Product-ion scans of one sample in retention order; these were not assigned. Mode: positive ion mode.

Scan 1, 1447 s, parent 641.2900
mz_values: [177.0850,221.1111,223.1231,265.0125,271.1626,309.1871,315.1443,327.2837,353.0646,358.8701,371.1617,377.3098,397.0188,415.1569,421.3135,441.1947,459.2535,465.1547,509.3247,534.7629,553.3384,597.3284]
intensity_values: [9,22,8,28,40,25,52,7,17,6,12,11,6,16,9,11,100,7,16,5,44,34]

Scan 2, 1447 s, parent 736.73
mz_values: [236.0901,237.1757,454.3264,456.3651,457.3913,458.3919,474.3781,475.3983,476.4567,478.3593,479.3511,480.3424,481.3249,482.4185,496.3121,497.3608,498.3752,499.3694,500.3218,594.3481,595.4211,693.3540]
intensity_values: [20,5,3,93,56,6,100,57,6,13,23,48,13,4,7,14,25,6,6,3,11,2]

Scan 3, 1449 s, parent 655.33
mz_values: [221.1081,223.0463,241.2043,265.0828,267.2799,285.1837,309.1598,327.2440,329.0261,353.0930,371.2609,391.2609,397.1161,415.2310,435.3004,441.2070,459.2050,479.2531,523.2678,549.0341,567.2577,611.2582]
intensity_values: [20,7,8,30,5,53,35,7,54,17,15,6,14,21,8,10,100,7,13,5,38,41]

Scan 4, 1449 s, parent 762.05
mz_values: [456.3889,474.3809,480.3631,482.3582,498.4141,500.3673,504.2355,505.3071,522.3915,571.4568,572.4189,619.4404,620.5505,621.4789,639.8514,663.3990,673.5661,717.4043,718.3608,719.3710,743.0245,744.2205]
intensity_values: [38,44,20,18,18,21,24,15,15,59,37,100,41,87,35,12,12,31,12,30,61,20]

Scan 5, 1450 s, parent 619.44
mz_values: [171.1512,185.1398,201.1449,202.7719,222.9830,249.1474,267.2135,304.1685,306.2636,335.2067,336.2450,359.2838,361.2596,362.3817,363.2519,395.2822,474.3052,517.3817,537.2752,566.6086,575.6512,611.6140]
intensity_values: [4,3,4,2,2,10,12,10,4,100,8,5,19,7,3,3,3,3,3,4,2,2]

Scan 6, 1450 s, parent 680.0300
mz_values: [291.2244,535.4520,591.3677,618.5471,619.3388,621.2706,623.1155,624.1547,636.0721,643.4915,644.2460,646.2926,647.3913,649.2283,652.3452,660.6833,661.3951,662.3205,663.3895,678.4648]
intensity_values: [3,2,2,5,3,6,14,2,3,3,2,11,5,2,3,8,42,10,3,100]

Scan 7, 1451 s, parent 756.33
mz_values: [291.1457,359.1904,478.3514,479.3785,496.3632,497.3676,547.4866,615.4003,658.5186,669.5757,713.3642]
intensity_values: [3,15,11,3,10,2,4,100,2,2,3]

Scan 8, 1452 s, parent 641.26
mz_values: [176.9655,220.9913,223.1414,265.0585,271.0706,309.1270,311.1542,315.1238,327.1317,353.1410,371.2451,377.3756,397.2128,415.2299,421.2476,441.2084,459.2874,465.4141,509.4050,535.1343,553.3060,597.3253]
intensity_values: [13,27,6,29,33,26,6,53,7,17,15,10,7,13,7,6,100,10,8,6,37,37]

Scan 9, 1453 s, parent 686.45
mz_values: [236.1789,255.2449,265.1530,299.1708,309.1320,343.1359,353.1473,428.2827,429.3378,430.2167,431.0577,446.3034,447.3531,456.3152,457.4167,459.2058,474.3300,475.3636,581.2684,625.3108,669.2625,670.4073]
intensity_values: [3,2,3,4,3,7,3,11,7,3,2,9,3,19,6,10,21,7,2,5,100,14]

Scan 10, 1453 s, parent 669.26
mz_values: [221.0703,223.0536,254.9740,264.9950,283.0988,299.1761,308.9701,343.0565,353.1543,371.1337,386.9191,397.1394,405.3303,415.1788,441.3459,449.3513,459.3223,493.2356,537.4617,563.0051,581.2248,625.3032]
intensity_values: [12,6,13,21,4,61,24,50,21,11,9,10,6,18,8,9,100,18,18,7,42,55]

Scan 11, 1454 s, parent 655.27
mz_values: [219.1802,221.1373,265.0609,283.1365,285.1512,309.2131,311.2900,329.1409,353.0887,371.2634,391.3640,397.0117,415.1425,435.1741,459.2355,459.9430,461.2552,479.3979,505.1341,523.2587,567.3562,611.2754]
intensity_values: [4,28,20,4,42,25,4,59,15,10,6,8,15,6,100,8,4,7,6,11,43,49]

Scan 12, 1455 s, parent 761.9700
mz_values: [236.1148,456.2821,474.3594,480.3850,482.3488,498.3628,500.3721,504.4062,522.3483,571.3620,572.4734,619.3898,620.4208,621.4238,639.7875,663.3630,717.2766,718.4083,719.3649,742.4769,743.2114,744.1454]
intensity_values: [15,45,43,20,19,18,15,22,17,41,21,100,44,82,38,14,45,17,41,15,50,22]

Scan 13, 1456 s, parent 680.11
mz_values: [399.1322,400.0533,484.9760,519.4687,567.2526,580.5638,591.4318,592.4810,605.3077,618.2987,619.3006,621.2214,622.3779,623.3461,637.1779,646.1970,647.3364,648.2708,661.1796,662.3120,663.2892,678.4445]
intensity_values: [4,5,5,6,6,5,10,8,5,8,10,11,8,24,5,7,6,5,83,27,6,100]

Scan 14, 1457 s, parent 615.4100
mz_values: [243.1650,261.1872,303.1532,313.2103,341.3085,359.1861,361.2510]
intensity_values: [2,2,14,2,10,100,5]

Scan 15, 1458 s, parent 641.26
mz_values: [177.0239,221.1292,223.1418,227.0471,265.0811,267.2670,271.0869,283.2836,309.2081,314.9671,327.0274,353.1830,371.1550,397.2329,415.2357,421.3182,441.1143,459.1384,509.3945,553.2769,597.2894,623.1214]
intensity_values: [16,28,9,11,42,13,47,6,36,74,9,26,9,20,19,19,11,100,15,44,60,11]

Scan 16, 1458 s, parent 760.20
mz_values: [236.1447,361.2863,456.3881,474.3789,478.3729,479.4735,480.3794,496.3325,497.4192,498.4051,502.3668,504.3387,522.3239,615.5197,616.6470,617.4692,618.4398,619.4457,639.7569,671.4003,717.3857,741.5585]
intensity_values: [8,7,23,21,12,9,19,10,7,24,8,9,7,10,19,100,20,30,13,15,14,9]

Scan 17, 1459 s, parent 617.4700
mz_values: [175.0359,243.1248,261.0627,262.2805,303.2570,304.3428,305.1912,314.2372,333.3973,341.3125,342.2611,343.2252,359.2196,360.2189,361.2355,362.2365,363.3087]
intensity_values: [4,3,3,3,10,13,12,2,3,3,6,5,44,100,70,9,8]

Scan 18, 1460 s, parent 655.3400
mz_values: [221.1124,265.0427,283.1006,285.2920,309.0884,329.0142,353.0858,371.0018,391.3392,397.0421,415.1072,435.2170,441.1179,459.1876,460.0480,479.3338,523.2419,549.1979,567.2411,611.2953,636.0281,637.1261]
intensity_values: [34,33,6,40,40,76,12,13,10,8,19,12,7,100,9,8,13,8,29,42,6,8]

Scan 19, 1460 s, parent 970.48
mz_values: [642.2662,662.2607,673.2938,674.3172,676.2294,691.2441,692.2913,920.5729,938.6749,941.9863,942.6536,952.4939]
intensity_values: [6,4,2,14,4,17,30,10,2,2,9,100]

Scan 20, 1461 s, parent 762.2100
mz_values: [335.3486,456.3604,474.2930,480.3015,482.4005,500.3915,565.4020,571.3604,572.4260,573.5137,583.4473,619.4397,620.4266,621.4489,639.6074,663.2640,717.2251,718.3571,719.4418,743.0210,744.0585,745.2491]
intensity_values: [40,36,42,18,17,18,22,24,85,19,66,100,38,86,27,21,48,22,39,63,80,18]

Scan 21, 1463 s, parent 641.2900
mz_values: [177.0390,221.1017,227.0541,265.1281,271.0985,309.1287,315.0980,353.0856,371.2698,377.3062,397.1863,415.2299,421.3434,441.0630,459.2710,465.1122,491.0499,509.2719,553.2864,580.1047,597.2579,623.2557]
intensity_values: [26,27,16,29,63,40,70,29,9,7,13,11,11,12,100,11,6,11,39,6,40,11]

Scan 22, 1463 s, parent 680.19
mz_values: [400.3058,418.2379,538.5622,567.3011,591.3757,592.4846,605.3945,607.3025,619.1502,621.3526,622.4937,623.3597,637.1227,647.3173,651.5706,660.6175,661.2962,662.2634,663.1708,664.1682,670.5203,678.4051]
intensity_values: [8,9,7,7,32,20,10,9,19,15,6,26,9,9,6,12,89,41,15,9,7,100]

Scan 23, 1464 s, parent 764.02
mz_values: [313.3619,335.1692,499.8955,565.3650,573.4468,574.4026,583.3652,584.4137,621.3475,622.3804,623.4885,639.7098,641.7801,663.3107,664.2142,719.2743,720.3352,721.3299,727.1783,744.4971,745.2198,746.1616]
intensity_values: [11,28,10,9,67,39,49,13,100,47,65,13,15,26,12,46,20,12,10,34,75,38]

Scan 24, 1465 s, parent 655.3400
mz_values: [221.0417,241.2652,265.0840,267.2349,285.0667,309.0382,329.0773,353.1223,355.2748,371.2685,391.3519,397.2177,415.1883,441.1425,459.1561,459.9838,479.4299,523.1630,549.0269,567.3289,611.3601,636.9087]
intensity_values: [16,9,37,10,41,24,66,23,6,12,9,13,17,8,100,11,7,14,7,29,45,9]

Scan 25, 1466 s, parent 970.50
mz_values: [642.2159,658.1665,662.2546,673.2590,674.2635,676.3434,691.2543,692.2359,920.4788,942.6387,952.5152]
intensity_values: [7,3,5,3,14,4,19,32,11,10,100]

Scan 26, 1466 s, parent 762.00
mz_values: [313.1471,335.3150,456.4396,474.3519,482.3294,500.3546,504.3304,571.5048,572.5825,575.4360,583.4237,619.3824,620.4193,621.4396,639.6627,663.3831,717.4202,718.5478,719.3844,742.3405,743.1274,744.4140]
intensity_values: [21,21,21,33,15,16,21,73,19,35,25,100,42,90,65,25,40,21,43,18,89,29]

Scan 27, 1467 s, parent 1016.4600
mz_values: [692.2874,693.3254,736.1439,952.5554,953.5684,954.5483,970.5016,971.4940,972.5296]
intensity_values: [6,2,4,11,9,3,100,61,18]

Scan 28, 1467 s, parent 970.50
mz_values: [642.2975,658.3128,662.2134,664.3498,673.2523,674.2745,675.2789,676.2678,691.2656,692.2874,693.2645,920.5402,921.5903,942.5737,943.7003,952.5090,953.5186]
intensity_values: [8,3,4,2,3,16,3,5,19,35,9,10,4,11,4,100,19]

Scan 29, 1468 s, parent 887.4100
mz_values: [531.2814,591.2081,592.2031,607.2706,609.2045,610.3069,746.6271,747.7299,748.6224,868.8185,869.4412,870.4092]
intensity_values: [3,100,8,4,72,14,2,4,2,5,44,4]

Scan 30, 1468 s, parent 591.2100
mz_values: [476.3637,513.3989,515.3359,519.2954,531.2089,532.2064,541.2507,559.2197,560.2031]
intensity_values: [4,4,14,4,100,17,4,46,5]

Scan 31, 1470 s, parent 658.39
mz_values: [221.0665,264.9927,271.1285,309.0417,315.1116,428.3419,429.3643,446.3572,447.3254,459.3124,553.3176,597.3788,641.2479,642.2685]
intensity_values: [2,3,4,4,5,11,5,11,6,10,2,4,100,3]

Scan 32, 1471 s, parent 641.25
mz_values: [177.0796,221.0973,227.0572,265.0377,271.1153,309.1966,315.1144,353.0906,359.0095,371.1900,377.2457,397.1279,415.2851,421.2858,441.3107,459.2852,465.2684,509.4128,535.1957,553.2973,597.2704,623.1041]
intensity_values: [13,19,14,25,34,30,46,17,5,13,7,9,10,10,5,100,5,13,7,42,29,6]

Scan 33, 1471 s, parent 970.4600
mz_values: [642.2913,658.2141,662.2145,673.2629,674.2944,676.2936,691.2427,692.2874,920.5932,942.6590,952.4704]
intensity_values: [7,3,5,2,14,5,19,29,9,11,100]

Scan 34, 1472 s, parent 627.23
mz_values: [177.1199,221.0966,257.1829,265.1758,301.0657,309.0687,344.6804,353.1226,363.1627,371.2016,388.8610,397.1274,407.3728,415.2847,441.2196,451.3801,459.2798,495.2209,521.1451,539.3379,583.2842,609.2855]
intensity_values: [16,17,34,24,40,23,12,14,6,11,6,5,5,7,6,10,100,15,5,32,36,5]

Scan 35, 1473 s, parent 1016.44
mz_values: [692.2409,693.2960,736.1661,952.5270,953.5227,954.6484,970.5441,971.4802,972.4986]
intensity_values: [6,3,2,12,9,3,100,62,21]

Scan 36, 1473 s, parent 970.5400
mz_values: [642.2696,643.2836,658.2512,662.2193,673.1982,674.2816,675.3298,676.2947,691.2092,692.2656,693.3719,920.4833,921.5999,942.5847,943.6188,952.5061,953.4827]
intensity_values: [8,2,3,5,3,17,5,5,18,40,10,10,4,11,5,100,33]

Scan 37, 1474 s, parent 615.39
mz_values: [175.1539,243.1443,261.1559,303.2529,341.2995,359.1708,361.2416]
intensity_values: [3,3,2,12,10,100,5]

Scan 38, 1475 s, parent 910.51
mz_values: [500.2957,501.3650,558.3407,559.2919,573.3785,574.3434,629.2245,630.2396,631.3218,632.3226,633.3198,770.1092]
intensity_values: [5,2,9,5,8,3,9,28,68,100,35,2]

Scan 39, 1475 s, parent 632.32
mz_values: [479.2217,491.1749,500.2221,501.2372,523.2355,527.2252,528.2791,556.2184,558.2073,559.2924,560.2601,572.2789,573.3091,574.2792,584.2540,585.2468,600.2896,601.3008,603.1286,604.2241,616.2679,617.2778]
intensity_values: [5,8,38,13,7,5,7,8,100,46,9,8,82,29,5,9,46,16,40,12,4,6]

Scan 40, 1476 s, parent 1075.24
mz_values: [685.3762,735.1833,736.1199,752.2582,779.1533,780.2750,795.2430,796.1359,797.1379,798.1053,909.4767,1013.5588,1014.4437,1015.3513,1029.4078,1030.5260,1031.4954,1042.6194,1055.6838,1056.5875,1057.3364,1058.4050]
intensity_values: [35,17,25,13,57,12,32,73,67,18,13,14,21,18,17,19,12,19,15,16,100,16]

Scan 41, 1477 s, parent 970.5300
mz_values: [642.3499,658.2587,662.1981,664.3337,673.2526,674.2757,676.3098,691.2314,692.2503,920.5151,942.5439,952.4910]
intensity_values: [6,2,4,2,3,14,5,18,29,10,10,100]

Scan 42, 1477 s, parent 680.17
mz_values: [400.2223,428.4097,442.9372,485.1589,520.3391,567.3365,591.4465,592.3078,607.2759,608.2104,619.0230,620.8006,621.6971,623.2823,624.4376,647.1984,649.0222,661.2643,662.4266,663.3441,664.2293,678.5102]
intensity_values: [8,6,5,5,5,8,18,8,7,6,16,8,8,43,11,9,5,100,28,14,5,48]

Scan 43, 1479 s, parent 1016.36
mz_values: [692.2905,693.2878,952.5432,953.5414,954.4966,970.5312,971.4940,972.5228]
intensity_values: [5,2,11,8,3,100,63,21]

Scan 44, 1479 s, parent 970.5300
mz_values: [641.3438,642.2418,643.2076,658.1629,662.2913,663.2828,664.3699,673.1993,674.2749,675.2944,676.2432,691.2392,692.3060,693.2780,920.5089,921.6046,942.5136,943.5291,952.5255,953.5173]
intensity_values: [3,9,3,4,6,2,2,4,17,6,6,23,43,15,10,6,11,6,100,50]

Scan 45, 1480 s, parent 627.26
mz_values: [177.0813,212.7673,221.0404,223.0614,257.1548,265.0688,300.6719,301.2871,309.0837,353.1360,363.1626,371.2312,397.1464,415.2245,441.1562,451.2980,459.3286,495.3175,521.0461,539.2425,564.8464,583.2728]
intensity_values: [15,6,42,8,35,32,21,55,30,25,5,23,15,16,10,8,100,10,9,55,6,32]

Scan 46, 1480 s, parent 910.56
mz_values: [500.1917,558.2514,559.4039,573.2415,574.4134,629.2275,630.2485,631.2603,632.3052,633.3089]
intensity_values: [4,8,4,8,3,5,20,54,100,27]

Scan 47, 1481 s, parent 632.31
mz_values: [479.2391,491.1810,500.2399,501.2780,523.2398,528.2659,556.2949,558.2235,559.2316,560.3447,572.4266,573.2791,574.2872,584.1868,585.2593,599.6064,600.2758,601.2911,602.3601,603.2789,604.2809,617.2789]
intensity_values: [4,6,33,11,8,7,9,100,45,7,10,79,27,5,8,4,41,13,3,29,9,5]

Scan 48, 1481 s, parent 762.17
mz_values: [339.2965,456.2624,474.4767,504.4395,549.4890,571.3264,572.3239,575.4596,619.3577,620.4800,621.4704,639.6873,640.7296,662.5909,663.4680,717.3787,718.5170,719.3651,730.3970,743.1385,744.2383,745.1774]
intensity_values: [17,25,25,19,21,25,51,25,98,53,100,80,16,18,27,63,31,58,25,71,36,28]

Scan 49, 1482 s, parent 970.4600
mz_values: [642.1996,658.3452,662.2752,673.4813,674.2808,676.3745,691.2809,692.2951,920.4961,942.5208,952.5089]
intensity_values: [7,3,4,4,12,4,19,29,9,11,100]

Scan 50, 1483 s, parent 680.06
mz_values: [291.2224,520.4006,523.4606,524.3110,540.9984,567.3229,591.6613,592.6362,605.4190,607.3657,618.1976,619.3077,621.3369,623.2589,643.0115,646.4869,647.4970,660.6769,661.3433,662.3570,663.4401,678.4101]
intensity_values: [3,9,10,5,3,5,6,3,3,4,4,7,8,22,4,4,8,15,100,35,4,16]

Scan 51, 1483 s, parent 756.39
mz_values: [236.2071,291.2740,359.3158,456.3364,457.3370,474.3353,475.2975,478.4443,496.4932,498.3823,516.3922,547.3979,615.3749,616.5663,712.5582,713.4441,736.5716,737.5609,738.5801]
intensity_values: [3,2,12,11,4,11,3,5,4,6,6,3,100,4,2,4,23,11,5]

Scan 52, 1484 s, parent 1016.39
mz_values: [691.3604,692.3176,693.3099,736.1717,952.5458,953.5312,954.6220,970.4949,971.5285,972.6165]
intensity_values: [2,7,3,3,11,8,3,100,68,21]

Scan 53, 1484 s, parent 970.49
mz_values: [642.2482,643.2308,658.1769,662.2137,663.3303,664.3063,673.2988,674.2545,675.2292,676.3197,691.2529,692.2568,693.3644,920.5452,921.5894,938.5721,942.5557,943.6755,952.5242,953.5533]
intensity_values: [8,3,3,4,2,3,3,16,5,5,22,39,10,9,4,2,11,5,100,33]

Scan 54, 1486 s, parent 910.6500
mz_values: [500.2289,558.2655,559.3389,573.3618,574.3266,629.2521,630.4344,631.2969,632.3233,633.2770]
intensity_values: [4,7,4,8,3,2,15,55,100,34]

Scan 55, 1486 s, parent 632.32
mz_values: [479.2855,491.1473,500.2385,501.2166,523.3002,528.3050,556.2452,558.1898,559.2626,560.3055,572.3419,573.2734,574.2949,585.2513,587.3137,600.2446,601.2474,602.4179,603.2365,604.2620,616.3176,617.3304]
intensity_values: [4,6,37,13,7,6,10,100,46,7,9,87,28,10,4,49,17,5,36,10,5,5]

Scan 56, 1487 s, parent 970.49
mz_values: [642.3512,658.2355,662.2385,664.2971,673.2525,674.2863,676.3167,691.1965,692.2422,920.4762,942.0186,942.6365,952.4771]
intensity_values: [7,3,5,2,2,16,4,23,34,9,3,9,100]

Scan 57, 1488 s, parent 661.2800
mz_values: [247.2677,255.1284,261.0891,264.8246,272.9591,279.1302,291.1112,299.1414,309.0112,317.1372,323.0618,335.2703,353.2720,359.2244,467.1525,485.2048,529.1912,535.3908,549.3326,573.3339,605.3343,617.2453]
intensity_values: [22,9,9,12,8,10,100,11,13,9,13,16,8,8,9,10,9,35,22,27,78,23]

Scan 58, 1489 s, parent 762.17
mz_values: [456.3308,474.4085,504.3086,571.2991,572.4164,575.3657,589.4160,619.4293,620.4444,621.4876,622.4657,639.6993,663.5029,715.3552,716.6520,717.3312,718.3160,719.4841,730.3179,742.6384,743.4375,744.2858]
intensity_values: [22,22,15,16,53,21,41,67,33,100,22,67,27,16,17,55,24,58,18,33,57,48]

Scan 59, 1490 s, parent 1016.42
mz_values: [691.1910,692.2552,693.3199,736.2122,952.5579,953.5045,954.5005,970.5366,971.5211,972.4860]
intensity_values: [2,6,3,3,10,8,3,100,65,19]

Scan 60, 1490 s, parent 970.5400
mz_values: [598.3682,642.3083,643.3289,658.2332,662.2652,663.3016,664.3792,673.2604,674.2831,675.2842,676.2766,691.2479,692.2681,693.3053,920.5001,921.5546,938.5223,942.5452,943.6412,952.4924,953.5120]
intensity_values: [2,8,3,3,7,3,2,4,19,5,5,29,45,12,9,5,3,12,6,100,34]

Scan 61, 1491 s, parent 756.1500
mz_values: [236.0961,291.1862,359.1914,456.3843,457.3561,474.3588,475.3506,478.3521,496.3299,498.4129,499.4301,516.3302,517.3799,547.3444,613.3770,615.3936,658.1320,712.6011,713.4349,736.5840,737.5643,738.5307]
intensity_values: [2,2,16,12,3,13,5,4,4,6,2,6,2,4,7,100,2,2,4,25,12,6]

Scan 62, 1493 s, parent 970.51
mz_values: [642.2510,658.3262,662.3283,673.3696,674.3492,676.2908,691.2442,692.2667,920.4928,938.4905,942.5499,952.4986]
intensity_values: [7,3,7,3,14,5,28,37,10,2,12,100]

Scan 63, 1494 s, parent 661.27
mz_values: [219.0564,235.0870,247.2158,255.0287,265.1235,279.1390,289.2573,291.1897,297.2156,299.1329,309.0247,317.2039,335.1816,343.0770,353.2079,469.2119,529.3428,535.2546,549.3820,573.3206,605.3588,617.2992]
intensity_values: [8,16,10,8,13,13,7,100,7,9,11,13,38,9,18,7,8,26,15,24,24,28]

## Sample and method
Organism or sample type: Picocystis sp.
MS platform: LTQ XL
Preparation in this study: Total lipid extracts of phytoplankton cultures analysed by LC-MS on an LTQ XL in positive ion mode.
This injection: strain: SENEW1; method: LTQ XL, positive mode; extract: total lipid extract
Data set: Eukaryotic marine phytoplankton cultures total lipid extracts positive mode
